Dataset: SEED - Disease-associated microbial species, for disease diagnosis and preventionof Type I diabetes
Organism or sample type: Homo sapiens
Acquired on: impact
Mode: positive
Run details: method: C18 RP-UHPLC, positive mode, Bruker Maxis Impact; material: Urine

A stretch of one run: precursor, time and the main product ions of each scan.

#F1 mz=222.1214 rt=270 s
Major [above 50% of base peak]: 134.0972
Minor [below 15%]: 91.0547	93.0701	105.0705	107.0862	117.0699	119.0742	122.0984	132.0816	146.0966

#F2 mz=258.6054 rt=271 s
Major [above 50% of base peak]: 105.0343
Moderate [15-50%]: 163.0765	197.0137	215.0247
Minor [below 15%]: 95.0492	106.0375	160.9917	164.0791	179.0030	216.0286

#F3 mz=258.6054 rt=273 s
Major [above 50% of base peak]: 105.0341
Moderate [15-50%]: 163.0765	179.0028	197.0134	215.0243
Minor [below 15%]: 95.0490	106.0371	160.9928	164.0795	216.0263

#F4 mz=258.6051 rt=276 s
Major [above 50% of base peak]: 105.0339	197.0136	215.0239
Moderate [15-50%]: 160.9921	163.0764	179.0027
Minor [below 15%]: 106.0373	164.0800	191.0591	216.0267

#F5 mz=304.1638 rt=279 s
Major [above 50% of base peak]: 197.0136	215.0237	269.1085	287.1186
Moderate [15-50%]: 80.0495	105.0337	160.9920	179.0019	231.0910	247.0861

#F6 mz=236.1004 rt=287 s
Major [above 50% of base peak]: 189.0439	227.0592
Moderate [15-50%]: 105.0341	153.0221	171.0341	201.0454	207.0540	209.0492
Minor [below 15%]: 183.0325	215.0588

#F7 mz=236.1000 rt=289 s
Major [above 50% of base peak]: 189.0438	227.0599
Moderate [15-50%]: 105.0339	153.0228	171.0332	201.0437	207.0556	209.0487
Minor [below 15%]: 131.0021	183.0341

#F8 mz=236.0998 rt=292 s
Major [above 50% of base peak]: 189.0439	227.0600
Moderate [15-50%]: 105.0334	153.0227	171.0334	201.0437	207.0542	209.0492
Minor [below 15%]: 149.0123	193.0385

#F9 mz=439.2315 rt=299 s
Major [above 50% of base peak]: 141.0655	436.2761	437.2546	437.2949	439.2323
Moderate [15-50%]: 437.2186
Minor [below 15%]: 121.1015	195.1002	209.1192	263.0808

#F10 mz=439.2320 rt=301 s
Major [above 50% of base peak]: 436.2758	439.2314
Moderate [15-50%]: 437.2520
Minor [below 15%]: 125.0969	139.0720	141.0646	149.0597	165.0926	233.0778	249.1465

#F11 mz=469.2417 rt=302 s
Major [above 50% of base peak]: 469.2413
Moderate [15-50%]: 261.1113	466.2504	467.2570
Minor [below 15%]: 211.0937	225.1116	227.1280	233.0798	267.1201	281.1361

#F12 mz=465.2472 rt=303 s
Major [above 50% of base peak]: 463.2368	463.2674	465.2471
Moderate [15-50%]: 125.0957	227.1282	241.1458	245.1385	249.1100
Minor [below 15%]: 139.1100	259.1535

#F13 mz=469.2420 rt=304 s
Major [above 50% of base peak]: 469.2413
Moderate [15-50%]: 261.1104	466.2522	467.2614
Minor [below 15%]: 125.0956	211.0922	225.1091	233.0782	249.1091	381.0933

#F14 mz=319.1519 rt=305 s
Major [above 50% of base peak]: 319.1519
Moderate [15-50%]: 149.0594	197.1138	215.0602	245.0707
Minor [below 15%]: 109.0654	209.0644	231.0503	302.1679	317.1697

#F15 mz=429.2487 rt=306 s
Major [above 50% of base peak]: 107.0859	123.0791	125.0958	133.1016	139.1127	427.2668
Moderate [15-50%]: 97.1004	151.1124	155.1058	426.2582

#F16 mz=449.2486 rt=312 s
Major [above 50% of base peak]: 447.2373	447.2685	449.2502
Moderate [15-50%]: 125.0943	227.1283	245.1381
Minor [below 15%]: 171.1031	189.1128	243.1588	265.1412

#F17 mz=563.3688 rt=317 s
Major [above 50% of base peak]: 563.3701
Moderate [15-50%]: 561.3386
Minor [below 15%]: 125.0959	171.1009	189.1108	227.1266	245.1366	323.1807	415.2330	560.3236

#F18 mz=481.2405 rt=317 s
Major [above 50% of base peak]: 479.2602	479.2935	481.2424
Moderate [15-50%]: 125.0942	133.1000	135.0801	233.0775	245.0695	263.0815	478.2827

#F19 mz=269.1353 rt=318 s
Major [above 50% of base peak]: 267.1552
Moderate [15-50%]: 249.1459
Minor [below 15%]: 79.0546	83.0882	95.0843	105.0683	107.0868	131.0845	177.0432	227.0569

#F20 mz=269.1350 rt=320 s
Major [above 50% of base peak]: 267.1562
Moderate [15-50%]: 249.1431
Minor [below 15%]: 93.0696	105.0674	128.9875	146.9951	215.0212	217.0707	245.0697	269.1364

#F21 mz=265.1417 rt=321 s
Major [above 50% of base peak]: 107.0833	135.0803	249.1474	265.1402
Moderate [15-50%]: 81.0684	89.0230	105.0696	128.9852	153.0189	249.1114

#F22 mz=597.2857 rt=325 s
Major [above 50% of base peak]: 597.2867
Minor [below 15%]: 180.1017	197.0774	211.0928	227.1276	409.1812	423.1973	437.2122	594.3282	595.3405

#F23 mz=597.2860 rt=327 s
Major [above 50% of base peak]: 597.2865
Moderate [15-50%]: 409.1802	595.3426
Minor [below 15%]: 125.0950	211.0931	227.1261	410.1863	411.1700	437.2114	594.3320

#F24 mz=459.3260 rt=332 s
Major [above 50% of base peak]: 459.3268
Minor [below 15%]: 107.0857	119.0847	121.1004	125.0955	245.0704	261.1066	263.0837	457.2519	457.3128

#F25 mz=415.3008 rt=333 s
Major [above 50% of base peak]: 415.3005
Minor [below 15%]: 107.0849	147.1132	209.1174	245.0663	263.0771	357.2797	413.1892	413.2387	413.2856

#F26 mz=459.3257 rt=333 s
Major [above 50% of base peak]: 459.3267
Minor [below 15%]: 123.0790	125.0932	245.0674	247.0839	249.1464	261.1082	263.0782	457.2565	457.3109

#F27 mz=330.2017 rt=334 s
Major [above 50% of base peak]: 149.0584	330.2020
Moderate [15-50%]: 105.0323
Minor [below 15%]: 95.0859	119.0842	121.0993	125.0950	135.1160	151.1091	245.0679

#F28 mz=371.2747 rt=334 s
Major [above 50% of base peak]: 371.2758
Moderate [15-50%]: 147.0428	369.2600
Minor [below 15%]: 95.0837	107.0837	109.1007	135.1153	245.0666	353.1990	357.2783

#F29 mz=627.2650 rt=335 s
Major [above 50% of base peak]: 627.2650
Moderate [15-50%]: 213.1099	227.1267	263.0788	439.1611	453.1762	457.1714	471.1870	624.0313	625.3226

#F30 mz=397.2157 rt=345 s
Major [above 50% of base peak]: 397.2186
Moderate [15-50%]: 125.0954	137.0573	149.0570	263.0775	353.1958	371.2084	395.1086	395.2023	395.2359

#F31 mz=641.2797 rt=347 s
Major [above 50% of base peak]: 227.1253	453.1762	641.2802
Moderate [15-50%]: 263.0774	454.1794	471.1866
Minor [below 15%]: 245.0669	415.1614	472.1908	639.3301

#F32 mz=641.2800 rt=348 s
Major [above 50% of base peak]: 227.1258	453.1760	641.2794
Moderate [15-50%]: 245.0674	263.0778	454.1790	471.1872
Minor [below 15%]: 301.0929	415.1600	472.1899

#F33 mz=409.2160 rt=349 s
Major [above 50% of base peak]: 409.2162
Moderate [15-50%]: 407.2383
Minor [below 15%]: 95.0848	109.0984	131.0845	173.1301	209.0775	245.0667	247.0832	263.0795

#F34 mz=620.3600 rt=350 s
Major [above 50% of base peak]: 540.0016
Moderate [15-50%]: 393.9657	415.9689	455.9828	475.9893	477.9847	558.0114	617.3586
Minor [below 15%]: 413.9734	618.3628

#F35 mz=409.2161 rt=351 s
Major [above 50% of base peak]: 409.2167
Moderate [15-50%]: 407.2363
Minor [below 15%]: 95.0840	121.1001	201.1449	209.0752	245.0684	263.0782	369.1898	407.1997

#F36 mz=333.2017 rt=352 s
Major [above 50% of base peak]: 149.0577
Moderate [15-50%]: 105.0324	331.1842	333.1998
Minor [below 15%]: 93.0670	95.0849	150.0618	217.0705	247.0817	263.0789

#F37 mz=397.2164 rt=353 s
Major [above 50% of base peak]: 397.2174
Moderate [15-50%]: 335.1854	351.1799	353.1953	369.1887	371.2043	395.2439
Minor [below 15%]: 107.0842	155.0707	247.0842

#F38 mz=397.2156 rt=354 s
Major [above 50% of base peak]: 397.2159
Moderate [15-50%]: 247.0848	351.1810	353.1951	369.1896	371.2068	395.2403
Minor [below 15%]: 245.0655	261.1022	263.0762

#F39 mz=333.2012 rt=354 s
Major [above 50% of base peak]: 149.0581
Moderate [15-50%]: 105.0321	150.0618	247.0832	331.1846	333.2003
Minor [below 15%]: 109.0995	217.0759	229.0732	245.0664

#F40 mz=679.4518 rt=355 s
Major [above 50% of base peak]: 679.4536
Minor [below 15%]: 335.2151	337.1008	365.1335	365.1909	365.2242	366.1364	367.2057	677.3763	677.4352

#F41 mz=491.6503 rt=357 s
Major [above 50% of base peak]: 149.0574	334.0925
Moderate [15-50%]: 105.0318	475.1009
Minor [below 15%]: 215.0197	285.0606	335.0951	371.0760	389.0860	476.1042

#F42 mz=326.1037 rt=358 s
Major [above 50% of base peak]: 105.0318	149.0573
Minor [below 15%]: 95.0478	106.0353	150.0603	181.0315	199.0421	200.0452	225.0577	303.0674

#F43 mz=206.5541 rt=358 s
Major [above 50% of base peak]: 105.0326	197.0093
Moderate [15-50%]: 95.0479	160.9908	178.9986
Minor [below 15%]: 56.9634	77.0379	165.9918	180.0040	184.0034

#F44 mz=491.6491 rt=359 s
Major [above 50% of base peak]: 149.0574	334.0923
Moderate [15-50%]: 105.0316	475.1004
Minor [below 15%]: 215.0195	285.0605	335.0950	371.0758	389.0859	476.1042

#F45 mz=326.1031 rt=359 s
Major [above 50% of base peak]: 105.0317	149.0571
Minor [below 15%]: 95.0473	106.0351	150.0609	181.0325	199.0426	207.0478	225.0572	303.0673

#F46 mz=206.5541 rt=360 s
Major [above 50% of base peak]: 105.0325	197.0089
Moderate [15-50%]: 95.0474	160.9891	178.9989
Minor [below 15%]: 77.0366	106.0351	165.9919	198.0162

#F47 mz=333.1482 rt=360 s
Major [above 50% of base peak]: 149.0574
Moderate [15-50%]: 105.0318
Minor [below 15%]: 106.0350	150.0607	178.9990	197.0092	215.0198

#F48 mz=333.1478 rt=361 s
Major [above 50% of base peak]: 149.0573
Moderate [15-50%]: 105.0317
Minor [below 15%]: 106.0349	150.0606	178.9993	197.0092	215.0195

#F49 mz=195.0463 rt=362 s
Major [above 50% of base peak]: 105.0332	178.9996
Moderate [15-50%]: 77.0381	95.0466	107.0473	160.9889
Minor [below 15%]: 56.9657	106.0339	116.9983	135.0408

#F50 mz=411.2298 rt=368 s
Major [above 50% of base peak]: 411.2296
Minor [below 15%]: 109.0984	145.0977	163.0732	201.1457	215.0190	245.0661	247.0847	263.0767	409.2477

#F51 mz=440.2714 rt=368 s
Major [above 50% of base peak]: 299.2542
Moderate [15-50%]: 155.0080	268.2598	300.2563	373.2254
Minor [below 15%]: 98.9821	180.9868	247.0810	261.0968	371.2040

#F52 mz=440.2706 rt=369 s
Major [above 50% of base peak]: 299.2536	373.2225
Moderate [15-50%]: 155.0079	268.2600	300.2576	355.2119	391.2319
Minor [below 15%]: 98.9814	374.2257	437.2792

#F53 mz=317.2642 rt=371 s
Major [above 50% of base peak]: 149.0575
Moderate [15-50%]: 105.0317
Minor [below 15%]: 81.0690	95.0838	107.0828	109.0992	121.0999	133.0982	135.1142	150.0606

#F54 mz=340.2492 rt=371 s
Major [above 50% of base peak]: 105.0317	163.0735	215.0198	338.2350	340.2522
Moderate [15-50%]: 121.0265	178.9986	197.0082	245.0656	338.1060

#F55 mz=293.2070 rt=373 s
Major [above 50% of base peak]: 151.1092
Moderate [15-50%]: 95.0474	149.0931	293.2082
Minor [below 15%]: 93.0674	109.0628	133.0994	163.1096	215.0197	291.1882

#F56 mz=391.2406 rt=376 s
Major [above 50% of base peak]: 391.2393
Moderate [15-50%]: 149.0568	215.0549	233.0661	245.0649	247.0801	389.2182
Minor [below 15%]: 227.0549	229.0727	263.0787

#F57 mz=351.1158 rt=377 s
Major [above 50% of base peak]: 351.1140
Moderate [15-50%]: 215.0557	233.0643	247.0818	311.1839	349.1928
Minor [below 15%]: 109.0985	229.0728	329.1952	349.2253

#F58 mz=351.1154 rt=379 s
Major [above 50% of base peak]: 351.1160
Minor [below 15%]: 81.0684	93.0689	109.0995	135.1139	247.0811	261.1013	311.1825	329.1948	349.1950

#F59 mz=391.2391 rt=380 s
Major [above 50% of base peak]: 391.2395
Minor [below 15%]: 107.0846	227.0550	229.0783	245.0645	263.0766	311.1842	329.1977	387.1491	389.2195

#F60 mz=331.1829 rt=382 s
Major [above 50% of base peak]: 149.0571
Moderate [15-50%]: 105.0314	119.0472	163.0726
Minor [below 15%]: 91.0505	106.0356	150.0613	164.0751	329.1909	331.1825
